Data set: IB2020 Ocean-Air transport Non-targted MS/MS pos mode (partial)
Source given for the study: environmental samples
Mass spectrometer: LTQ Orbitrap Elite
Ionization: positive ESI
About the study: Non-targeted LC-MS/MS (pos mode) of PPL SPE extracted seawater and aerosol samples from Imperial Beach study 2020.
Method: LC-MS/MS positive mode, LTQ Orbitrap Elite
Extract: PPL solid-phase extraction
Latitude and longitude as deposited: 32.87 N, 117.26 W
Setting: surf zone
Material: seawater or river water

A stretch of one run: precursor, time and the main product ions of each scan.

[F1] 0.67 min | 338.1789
54.9032=47%
60.9111=55%
89.0832=63%
119.0211=59%
168.1190=55%
218.1363=57%
221.1762=66%
252.2937=67%
278.0957=85%
294.1682=64%
311.7744=59%
320.1161=100%
320.1540=70%

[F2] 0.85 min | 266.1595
51.9413=1%
65.9798=1%
73.0280=1%
81.0930=1%
87.0603=1%
103.0384=2%
105.9777=1%
126.0544=2%
136.0609=1%
144.0651=1%
146.0803=1%
152.0578=1%
165.9456=1%
175.0597=1%
184.0484=2%
191.9360=1%
192.1017=1%
193.0544=2%
206.0803=1%
220.0803=1%
220.0976=1%
230.1012=2%
234.0755=1%
248.0916=2%
248.1295=1%
266.1581=100%

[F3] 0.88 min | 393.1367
209.0915=7%
301.1391=3%
361.1090=48%
393.1348=100%

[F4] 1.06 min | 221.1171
57.0699=2%
133.1007=2%
137.0595=3%
147.0437=2%
147.0799=2%
147.1160=2%
161.0594=4%
161.0956=7%
161.1320=3%
165.0541=40%
175.1109=6%
175.1476=2%
179.0695=2%
179.1061=33%
189.0902=2%
193.1220=5%
203.0695=3%
203.1058=11%
203.1429=2%
221.1148=100%

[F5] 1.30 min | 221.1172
119.0853=2%
133.0646=2%
133.1010=3%
137.0595=3%
147.0806=3%
147.1168=2%
161.0598=4%
161.0954=7%
161.1322=2%
165.0540=41%
165.0914=2%
175.0744=2%
175.0859=11%
175.1104=5%
179.0704=2%
179.1059=36%
193.0849=4%
193.1208=6%
203.0699=2%
203.0819=3%
203.1053=13%
221.1140=100%

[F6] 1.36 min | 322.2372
89.0011=48%
100.8705=50%
101.9250=57%
170.9477=54%
194.1171=54%
233.1591=47%
246.0959=53%
251.8686=53%
259.0127=57%
260.1913=49%
277.1181=83%
301.0083=54%
304.1252=100%
305.1130=99%
317.0185=51%

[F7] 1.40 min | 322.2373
63.0261=39%
89.9573=38%
117.8544=41%
120.9608=39%
127.0500=36%
181.2260=44%
213.7503=41%
276.0871=85%
281.0250=39%
299.7290=42%
304.0784=100%
304.1251=99%
304.1584=43%
305.1120=44%

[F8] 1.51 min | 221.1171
123.0431=2%
133.1001=2%
137.0586=3%
147.0795=3%
161.0591=4%
161.0956=7%
161.1310=2%
165.0541=41%
175.0740=2%
175.0858=5%
175.1109=5%
179.1060=34%
193.0844=3%
193.1214=4%
203.0683=2%
203.0810=2%
203.1058=14%
221.1138=100%

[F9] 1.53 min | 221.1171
57.0697=2%
133.1003=2%
137.0593=3%
147.0797=2%
151.0744=2%
161.0586=3%
161.0956=5%
165.0541=41%
165.0897=2%
175.0742=2%
175.0862=2%
175.1112=6%
179.1061=31%
189.0532=2%
193.0850=2%
193.1213=4%
203.0685=2%
203.0809=2%
203.1056=10%
221.1139=100%

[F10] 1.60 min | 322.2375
55.0202=36%
55.0561=44%
58.0261=35%
66.9329=38%
82.9389=45%
121.8892=37%
181.1724=42%
239.1313=44%
278.1423=43%
304.0847=45%
304.1235=100%
304.1576=87%
305.1133=69%

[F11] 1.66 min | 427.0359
166.0861=7%
253.1191=4%
269.1122=69%
271.1276=31%
285.1072=4%
299.1246=10%
391.2224=8%
409.2319=30%
427.0342=100%

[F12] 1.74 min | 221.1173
57.0699=2%
137.0594=4%
147.0796=3%
147.1164=2%
161.0589=3%
161.0955=9%
165.0542=48%
175.0746=3%
175.1116=6%
175.1473=2%
179.0692=2%
179.1063=37%
189.0536=2%
193.0852=3%
193.1218=5%
203.0691=2%
203.0839=4%
203.1056=13%
221.1137=100%

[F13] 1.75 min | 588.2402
164.0710=6%
210.0765=11%
222.0755=100%
224.0910=78%
233.0923=8%
235.1058=12%
238.1071=41%
242.1033=7%
261.0876=5%
279.0979=6%
281.1126=6%
299.1239=7%
347.1442=53%
371.1211=5%
429.1501=6%
460.1700=8%
470.1552=5%
488.1649=12%
502.1816=7%
520.1902=33%
588.2339=6%

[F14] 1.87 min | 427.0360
213.0878=4%
241.1186=3%
244.0815=4%
253.1194=4%
257.0774=4%
269.1125=73%
271.1280=34%
283.1302=4%
285.1082=6%
299.1234=11%
300.1305=6%
427.0349=100%

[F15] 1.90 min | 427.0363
213.0870=4%
239.1009=3%
241.1166=5%
253.1160=5%
269.1122=80%
271.1278=31%
283.1271=4%
285.1063=5%
299.1220=15%
300.1285=5%
427.0341=100%

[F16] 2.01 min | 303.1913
70.0647=100%
86.0959=13%
183.1486=68%
188.1280=7%
206.1381=53%
211.1082=5%
211.1434=15%
216.1226=13%
285.1499=4%
285.1801=33%
303.1931=96%

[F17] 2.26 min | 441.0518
226.0703=4%
253.1175=4%
258.0971=5%
271.0928=4%
283.1280=81%
285.1436=38%
297.1436=4%
299.1224=9%
313.1391=14%
314.1460=5%
426.0265=4%
441.0504=100%

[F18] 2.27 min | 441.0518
217.0945=3%
227.1041=4%
241.1197=3%
258.0975=4%
267.1347=3%
271.0925=5%
283.1280=76%
285.1437=38%
297.1451=4%
299.1223=7%
313.1381=14%
314.1471=5%
423.1388=3%
426.0279=3%
441.0504=100%

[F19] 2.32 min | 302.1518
83.8650=1%
86.0961=1%
94.8559=1%
99.8764=1%
127.9301=1%
129.9701=1%
156.1121=1%
158.9505=1%
181.2330=1%
243.1507=1%
256.0973=1%
266.1034=1%
284.0547=1%
284.1297=1%
302.1493=100%

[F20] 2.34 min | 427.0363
213.0870=4%
241.1191=3%
244.0808=4%
257.0772=4%
269.1124=69%
271.1278=32%
283.1282=3%
285.1062=5%
299.1233=14%
300.1293=6%
427.0351=100%

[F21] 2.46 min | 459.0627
72.0565=13%
89.0591=6%
133.0850=4%
198.9608=100%
201.0862=41%
229.0814=6%
231.0966=10%
260.0995=48%
261.1071=98%
269.1112=4%
275.1219=4%
331.1490=11%
387.0042=5%
427.0337=8%

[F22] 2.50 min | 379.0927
72.0565=39%
150.0787=6%
163.0865=7%
165.1017=35%
183.1126=5%
198.9608=100%
209.0915=44%
227.1032=7%
250.1045=32%
280.1148=10%
289.1393=5%
305.1133=5%
315.1261=6%
317.1494=5%
319.1265=5%
333.1271=30%
335.1602=4%
343.1268=6%
361.0977=12%
361.1383=29%
361.1755=5%

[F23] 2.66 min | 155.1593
91.0538=15%
92.0600=26%
121.0976=72%
155.1586=100%

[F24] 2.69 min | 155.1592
91.0538=17%
92.0600=29%
121.0976=76%
155.1587=100%

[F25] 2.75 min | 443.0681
72.0565=6%
185.0915=31%
198.9609=55%
244.1047=32%
245.1125=100%
315.1544=9%
443.0642=9%

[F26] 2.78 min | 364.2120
227.8773=1%
272.1263=1%
300.0841=1%
304.1197=1%
318.0985=1%
318.1354=2%
328.1186=1%
346.0914=1%
346.1318=3%
346.1690=1%
347.1230=1%
347.1598=1%
364.2092=100%

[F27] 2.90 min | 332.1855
86.0955=1%
176.1410=1%
286.1077=1%
304.1171=1%
314.0677=1%
314.1076=2%
314.1408=1%
314.1749=1%
332.1834=100%

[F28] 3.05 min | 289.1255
98.0596=1%
201.0906=1%
215.1058=1%
228.1585=7%
229.0992=1%
229.1227=1%
241.1181=1%
243.1025=2%
245.1296=2%
257.1275=1%
261.1227=2%
271.1070=24%
271.1313=1%
271.1679=1%
289.1220=100%

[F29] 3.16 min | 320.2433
122.0824=1%
160.0743=1%
170.8571=1%
177.1009=1%
190.1568=1%
201.1110=3%
228.1033=1%
228.1954=3%
230.1166=1%
246.1122=1%
246.2050=1%
256.0961=1%
260.0918=2%
260.1277=1%
274.1058=3%
274.1444=1%
276.1952=1%
288.1606=1%
292.1166=2%
302.0613=1%
302.1012=3%
302.1409=2%
302.1736=3%
302.2325=3%
303.1345=1%
303.1687=1%
307.9459=1%
320.2463=100%

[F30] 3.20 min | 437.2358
149.0953=2%
202.1669=2%
214.8929=3%
233.1009=3%
243.1020=4%
253.1233=3%
299.0935=3%
317.1101=3%
327.1234=4%
331.1216=4%
337.1444=3%
345.0979=3%
345.1392=4%
355.1194=6%
359.1198=4%
361.1358=2%
373.1320=10%
374.1234=4%
375.1056=3%
375.1444=6%
377.1309=4%
391.1445=8%
393.1129=2%
393.1559=4%
401.1309=7%
419.1376=17%
419.1810=5%
437.2388=100%

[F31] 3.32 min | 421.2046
315.1255=1%
316.2105=1%
329.1418=1%
357.1354=1%
359.1517=1%
361.1384=1%
363.1613=11%
375.1530=1%
385.1331=1%
403.1442=2%
403.1831=1%
421.2088=100%

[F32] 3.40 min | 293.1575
105.0331=4%
171.1203=93%
172.1237=6%
275.1466=5%
293.1568=100%

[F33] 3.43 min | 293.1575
171.1204=83%
172.1237=4%
275.1464=5%
293.1569=100%

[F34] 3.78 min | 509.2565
127.0391=1%
227.1994=2%
451.2141=8%
491.1646=1%
509.2520=100%

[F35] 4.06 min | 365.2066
213.1267=1%
229.1216=1%
231.1016=2%
238.9673=2%
245.1168=2%
255.1010=1%
255.1369=1%
257.1170=2%
259.0956=1%
259.1308=2%
273.1082=2%
273.1470=2%
277.1060=1%
283.1343=2%
287.1279=2%
301.1092=2%
301.1429=4%
305.1410=2%
311.1257=1%
319.1177=3%
319.1563=2%
329.1380=3%
333.1049=1%
333.1416=3%
337.1405=1%
347.1125=5%
347.1545=6%
365.2057=100%

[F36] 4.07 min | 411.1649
151.0741=6%
165.0906=5%
213.1272=4%
217.0849=4%
229.1192=4%
253.1224=5%
259.0945=6%
259.1313=8%
287.1279=6%
297.1126=5%
297.1457=5%
301.1413=7%
315.1194=4%
319.1104=4%
329.1371=12%
331.1515=6%
337.1310=7%
347.1520=8%
349.1610=6%
351.1030=5%
351.1505=7%
361.3815=4%
367.1665=5%
375.1434=11%
383.1462=5%
393.1137=8%
393.1525=11%
411.1593=100%

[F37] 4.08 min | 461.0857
81.0694=10%
93.0693=10%
95.0850=7%
107.0850=7%
113.0227=8%
121.0644=9%
121.1007=13%
122.1084=10%
131.0155=9%
135.0798=7%
135.1164=7%
143.0157=7%
147.1167=8%
161.0264=11%
161.1320=12%
163.0750=15%
171.1161=12%
173.1318=8%
181.0855=10%
182.9660=8%
185.1319=9%
198.9608=16%
229.0886=9%
231.1370=14%
232.1454=16%
249.0129=14%
443.0766=11%
461.0870=100%

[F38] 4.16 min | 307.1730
185.1359=100%
186.1392=7%
307.1724=67%

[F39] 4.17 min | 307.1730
185.1361=100%
186.1394=8%
307.1727=70%

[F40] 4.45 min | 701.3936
81.0234=5%
86.0959=5%
88.9360=4%
119.0344=6%
122.8972=5%
136.9240=4%
193.8144=5%
194.9571=5%
302.2112=4%
315.8432=5%
385.8766=5%
424.3708=4%
490.4489=5%
531.4058=5%
544.9521=5%
701.3921=100%

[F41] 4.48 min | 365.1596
227.1076=4%
231.1018=4%
231.1383=4%
241.1221=6%
245.1165=7%
255.1371=6%
257.1543=4%
259.0965=4%
259.1329=7%
273.1133=5%
273.1483=6%
277.1432=4%
283.1322=6%
287.1258=7%
288.1433=5%
291.1256=5%
301.1440=15%
303.1225=4%
305.1088=4%
305.1411=7%
319.1197=4%
319.1556=14%
321.1322=5%
329.1389=9%
333.1417=7%
347.1091=8%
347.1522=19%
365.1555=100%

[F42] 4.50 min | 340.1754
95.0852=13%
140.0701=8%
155.1060=11%
161.0961=7%
166.0853=10%
175.1109=19%
179.1067=7%
202.1225=11%
203.1058=34%
205.1215=9%
207.1375=20%
212.0923=7%
230.1165=12%
234.1481=14%
235.1310=10%
248.1266=11%
262.1429=19%
276.1230=9%
280.1180=8%
280.1546=21%
294.1359=9%
294.1689=100%
308.1144=13%
308.1495=18%
322.1296=10%
322.1640=9%
322.2458=7%
340.1775=87%

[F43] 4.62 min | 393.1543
89.0593=7%
133.0855=5%
227.1052=3%
229.1208=3%
241.1216=4%
245.1169=4%
255.1364=3%
259.1309=4%
269.1159=3%
283.1311=6%
285.1467=3%
287.1257=5%
301.1417=7%
311.1264=4%
311.1619=3%
315.1212=4%
329.1366=9%
329.1729=4%
331.1502=6%
333.1331=5%
347.1472=11%
349.1589=4%
357.1312=6%
357.1679=4%
361.1304=4%
375.1421=17%
375.1823=5%
393.1490=100%

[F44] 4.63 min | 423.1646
119.0062=4%
189.0905=6%
271.1330=4%
287.1620=12%
292.2006=8%
299.1270=6%
310.1341=7%
313.1436=6%
317.1377=7%
323.1273=5%
327.1200=5%
328.1896=6%
331.1168=7%
331.1546=7%
341.1356=5%
345.1333=6%
346.1994=10%
349.1290=5%
359.1486=10%
361.1627=8%
363.1486=5%
369.1295=4%
377.1602=10%
387.1393=9%
405.1518=13%
405.1942=6%
405.2376=10%
423.1594=100%

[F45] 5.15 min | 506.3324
55.9508=5%
63.9832=5%
88.9055=6%
149.0948=10%
151.9448=6%
211.9959=5%
230.1256=6%
289.1208=5%
290.2468=17%
308.2576=100%
368.8592=9%
428.1745=5%
442.2174=6%
470.3123=6%
474.1785=10%
488.1919=42%
488.3130=5%

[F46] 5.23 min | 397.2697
279.2423=23%
297.2529=31%
316.0578=2%
317.0648=23%
379.2584=10%
397.2686=100%

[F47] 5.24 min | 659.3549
167.9538=1%
176.1064=19%
177.1148=1%
206.1179=2%
216.1023=1%
234.1138=3%
251.0667=1%
585.3524=21%
585.4286=1%
659.3522=100%

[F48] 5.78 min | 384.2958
56.9239=24%
61.9785=18%
75.0773=17%
85.9663=15%
88.0495=16%
99.9413=17%
128.0689=16%
135.0018=16%
148.0031=95%
151.0742=19%
222.1839=52%
232.1876=17%
249.9365=16%
256.1454=28%
258.1083=28%
312.0459=26%
321.1662=19%
324.1624=19%
338.1386=28%
366.0984=100%
366.1354=30%
366.1696=30%
366.2145=18%

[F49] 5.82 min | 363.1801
161.0953=3%
175.1111=3%
215.1054=3%
229.1226=5%
233.1155=3%
235.1313=4%
243.1372=4%
253.1218=3%
257.1174=4%
257.1517=3%
271.1317=5%
271.1683=6%
275.1615=4%
281.1516=3%
285.1102=4%
285.1481=8%
289.1431=3%
289.1791=3%
299.1627=9%
301.1415=3%
303.1582=6%
317.1375=3%
317.1732=10%
327.1567=7%
331.1147=3%
345.1305=5%
345.1678=19%
363.1765=100%

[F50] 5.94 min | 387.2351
135.0794=1%
143.0687=1%
161.0946=1%
255.1358=1%
267.1355=1%
281.1516=1%
283.1296=1%
284.2568=4%
295.1674=1%
299.1615=1%
309.1462=1%
313.1387=1%
313.1780=1%
323.1604=2%
325.1738=1%
327.1570=2%
327.1938=1%
341.1358=1%
341.1718=3%
341.2089=1%
343.1486=1%
343.1869=1%
351.1569=1%
359.1815=1%
369.1295=1%
369.1661=3%
369.2052=2%
387.2303=100%

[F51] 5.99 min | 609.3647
359.1951=28%
484.2785=100%
609.3636=22%
